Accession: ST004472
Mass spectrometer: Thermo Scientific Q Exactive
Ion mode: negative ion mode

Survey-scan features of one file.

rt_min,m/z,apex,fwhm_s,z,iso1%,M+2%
14.16,292.827,5.4e4,20,-,-,-
14.16,388.911,5.3e4,13,-,-,-
14.16,335.138,4.9e4,11,-,-,-
14.16,160.937,4.9e4,9,-,-,-
14.16,356.903,4.7e4,14,-,-,-
14.16,376.906,4.1e4,14,-,-,-
14.16,160.935,3.7e4,10,-,-,-
14.16,276.874,3.6e4,17,-,-,-
14.16,510.143,3.6e4,10,-,-,-
14.19,192.957,2.8e5,19,-,-,-
14.19,416.145,8.8e4,13,-,-,-
14.19,374.949,6.1e4,16,-,-,-
14.19,97.977,5.7e4,7,-,-,-
14.19,407.089,5.7e4,16,-,-,-
14.19,298.880,5.5e4,14,-,-,-
14.19,142.944,4.6e4,11,-,-,-
14.19,450.122,3.9e4,7,-,-,-
14.19,298.861,3.8e4,17,-,-,-
14.19,436.773,3.7e4,23,-,-,-
14.19,121.013,3.6e4,19,-,-,-
14.21,95.986,5.6e4,23,-,-,-
14.23,156.962,4.1e4,16,-,-,-
14.26,160.949,2.3e5,29,-,-,-
14.26,77.015,1.4e5,7,-,-,-
14.26,280.043,3.9e4,21,-,-,-
14.28,276.972,3.3e5,22,1,6,-
14.28,116.959,1.4e5,27,-,-,-
14.28,137.035,5.7e4,43,-,-,-
14.31,117.955,4.1e4,27,-,-,-
14.31,226.830,4.0e4,16,-,-,-
14.33,136.891,3.8e5,19,-,-,-
14.33,135.895,1.4e5,19,-,-,-
14.33,120.012,4.9e4,22,-,-,-
14.35,132.900,7.3e4,19,-,-,-
14.35,110.072,6.0e4,14,-,-,-
14.38,255.013,5.2e4,14,-,-,-
14.38,161.944,4.7e4,16,-,-,-
14.38,130.060,4.3e4,23,-,-,-
14.38,137.892,4.0e4,16,-,-,-
14.40,157.053,2.8e5,7,-,-,-
14.40,95.980,1.1e5,30,-,-,-
14.40,93.046,1.0e5,16,-,-,-
14.43,76.970,2.0e5,29,-,-,-
14.43,162.940,1.8e5,16,-,-,-
14.43,96.969,9.5e4,24,-,-,-
14.43,365.051,5.5e4,19,-,-,-
14.43,141.071,4.8e4,7,-,-,-
14.43,173.957,4.1e4,9,-,-,-
14.43,94.951,3.6e4,17,-,-,-
14.45,220.887,1.0e5,7,-,-,-
14.45,236.918,9.2e4,9,-,-,-
14.45,318.864,5.6e4,12,-,-,-
14.48,157.053,2.2e5,9,-,-,-
14.48,189.013,1.6e5,10,-,-,-
14.48,158.995,1.5e5,9,-,-,-
14.48,278.929,1.1e5,9,-,-,-
14.48,270.003,1.1e5,28,-,-,-
14.48,203.028,1.0e5,11,-,-,-
14.48,239.039,7.6e4,9,-,-,-
14.48,96.977,7.3e4,27,-,-,-
14.48,248.072,4.1e4,14,-,-,-
14.50,220.944,1.7e5,7,-,-,-
14.50,196.983,1.5e5,10,-,-,-
14.50,156.929,1.3e5,10,-,-,-
14.50,188.905,7.4e4,19,-,-,-
14.50,204.913,7.2e4,6,-,-,-
14.50,157.005,4.6e4,10,-,-,-
14.50,360.932,4.4e4,7,-,-,-
14.50,144.027,3.6e4,7,-,-,-
14.52,302.947,1.3e5,7,-,-,-
14.52,100.985,1.2e5,10,-,-,-
14.52,162.960,1.1e5,6,-,-,-
14.52,144.975,9.4e4,7,-,-,-
14.52,106.041,8.6e4,14,-,-,-
14.52,286.916,8.1e4,7,-,-,-
14.52,272.883,7.6e4,10,-,-,-
14.52,228.931,5.4e4,6,-,-,-
14.52,368.919,5.0e4,6,-,-,-
14.52,134.973,4.3e4,6,-,-,-
14.52,229.009,4.3e4,142,-,-,-
14.55,262.955,4.2e5,8,-,-,-
14.55,96.976,4.2e5,37,-,-,-
14.55,260.998,3.6e5,11,1,11,-
14.55,99.926,3.3e5,6,-,-,-
14.55,344.958,2.6e5,8,-,-,-
14.55,101.981,2.4e5,6,-,-,-
14.55,270.942,1.9e5,7,-,-,-
14.55,118.927,1.7e5,7,-,-,-
14.55,159.939,1.7e5,4,-,-,-
14.55,135.971,1.1e5,17,-,-,-
14.55,293.999,8.1e4,7,-,-,-
14.55,384.951,8.0e4,7,-,-,-
14.55,310.935,7.5e4,6,-,-,-
14.55,256.995,6.0e4,7,-,-,-
14.55,188.939,5.8e4,6,-,-,-
14.55,392.938,4.2e4,6,-,-,-
14.55,138.970,3.8e4,20,-,-,-
14.57,224.165,4.0e5,7,1,13,-
14.57,278.986,3.9e5,10,-,-,-
14.57,142.073,2.9e5,14,-,-,-
14.57,232.979,2.5e5,4,-,-,-
14.57,426.961,2.4e5,7,-,-,-
14.57,156.001,2.4e5,39,-,-,-
14.57,352.945,2.4e5,10,-,-,-
14.57,258.986,1.5e5,10,-,-,-
14.57,235.181,1.4e5,10,-,-,-
14.57,178.983,8.7e4,6,-,-,-
14.57,173.957,8.5e4,6,-,-,-
14.57,208.020,8.3e4,4,-,-,-
14.57,197.994,8.1e4,6,-,-,-
14.57,466.953,7.4e4,6,-,-,-
14.57,257.015,7.1e4,4,-,-,-
14.57,330.988,6.2e4,6,-,-,-
14.57,105.955,5.1e4,8,-,-,-
14.57,135.945,4.2e4,7,-,-,-
14.59,141.049,1.4e5,14,-,-,-
14.59,227.005,1.2e5,7,-,-,-
14.59,99.038,1.2e5,13,-,-,-
14.59,168.066,9.3e4,10,-,-,-
14.62,166.983,4.0e5,8,-,-,-
14.62,516.950,2.5e5,7,-,-,-
14.62,299.006,1.9e5,18,-,-,-
14.62,137.027,1.8e5,7,-,-,-
14.62,117.001,1.3e5,6,-,-,-
14.62,181.087,1.3e5,22,-,-,-
14.62,350.044,1.3e5,7,-,-,-
14.62,156.998,1.0e5,10,-,-,-
14.62,267.090,1.0e5,7,-,-,-
14.62,156.028,7.4e4,10,-,-,-
14.62,290.023,4.6e4,6,-,-,-
14.64,442.992,3.9e5,12,-,-,-
14.64,197.048,3.3e5,12,-,-,-
14.64,201.020,3.1e5,11,-,-,-
14.64,508.963,2.6e5,8,-,-,-
14.64,381.009,2.2e5,14,-,-,-
14.64,434.948,2.0e5,10,-,-,-
14.64,225.994,1.9e5,6,-,-,-
14.64,352.213,1.8e5,12,-,-,-
14.64,265.075,1.7e5,14,-,-,-
14.64,432.047,1.7e5,7,-,-,-
14.64,565.968,1.7e5,7,-,-,-
14.64,754.973,1.7e5,19,-,-,-
14.64,375.179,1.5e5,19,-,-,-
14.64,313.171,1.5e5,7,-,-,-
14.64,524.995,1.5e5,11,-,-,-
14.64,183.013,1.4e5,21,-,-,-
14.64,836.976,1.3e5,10,-,-,-
14.64,268.041,1.2e5,12,-,-,-
14.64,494.969,1.2e5,10,-,-,-
14.64,364.060,1.1e5,11,-,-,-
14.64,262.875,1.1e5,18,-,-,-
14.64,318.068,1.1e5,8,-,-,-
14.64,404.998,1.1e5,8,-,-,-
14.64,483.965,1.0e5,10,-,-,-
14.66,598.954,3.4e5,17,-,-,-
14.66,590.967,2.0e5,10,-,-,-
14.66,802.952,1.8e5,10,-,-,-
14.66,554.489,1.7e5,17,-,-,-
14.66,283.028,1.6e5,7,-,-,-
14.66,463.969,1.4e5,8,-,-,-
14.66,212.090,4.7e4,12,-,-,-
14.66,568.985,4.4e4,7,-,-,-
14.68,672.970,2.0e5,12,-,-,-
14.68,884.955,1.8e5,10,-,-,-
14.68,918.977,7.1e4,7,-,-,-
14.68,413.002,5.5e4,12,-,-,-
14.71,669.478,3.0e5,22,2,47,-
14.71,141.037,2.9e5,7,-,-,-
14.71,688.973,2.9e5,6,-,-,-
14.71,141.047,2.3e5,12,-,-,-
14.71,504.970,2.3e5,11,-,-,-
14.71,343.001,2.3e5,15,-,-,-
14.71,729.974,2.2e5,14,-,-,-
14.71,345.219,2.1e5,12,-,-,-
14.71,282.057,1.6e5,18,-,-,-
14.71,97.026,6.2e4,15,-,-,-
14.71,472.003,5.3e4,11,-,-,-
14.73,82.003,2.0e5,15,-,-,-
14.73,606.969,1.8e5,10,-,-,-
14.73,345.220,1.6e5,29,-,-,-
14.73,119.058,5.5e4,15,-,-,-
14.75,118.969,4.2e5,22,-,-,-
14.75,885.964,3.6e5,8,-,-,-
14.75,512.986,3.0e5,23,-,-,-
14.75,731.012,2.9e5,10,-,-,-
14.75,471.008,2.4e5,8,-,-,-
14.75,511.025,2.3e5,20,-,-,-
14.75,967.966,2.1e5,15,-,-,-
14.75,636.492,2.1e5,8,-,-,-
14.75,647.970,2.1e5,7,2,69,-
14.75,198.975,2.0e5,10,-,-,-
14.75,463.012,1.9e5,8,-,-,-
14.75,942.997,1.8e5,11,-,-,-
14.75,404.003,1.6e5,14,-,-,-
14.75,915.988,1.5e5,18,-,-,-
14.75,304.963,1.3e5,12,-,-,-
14.75,140.943,1.2e5,10,-,-,-
14.75,99.038,7.0e4,15,-,-,-
14.75,551.975,6.4e4,12,-,-,-
14.75,650.012,5.8e4,7,-,-,-
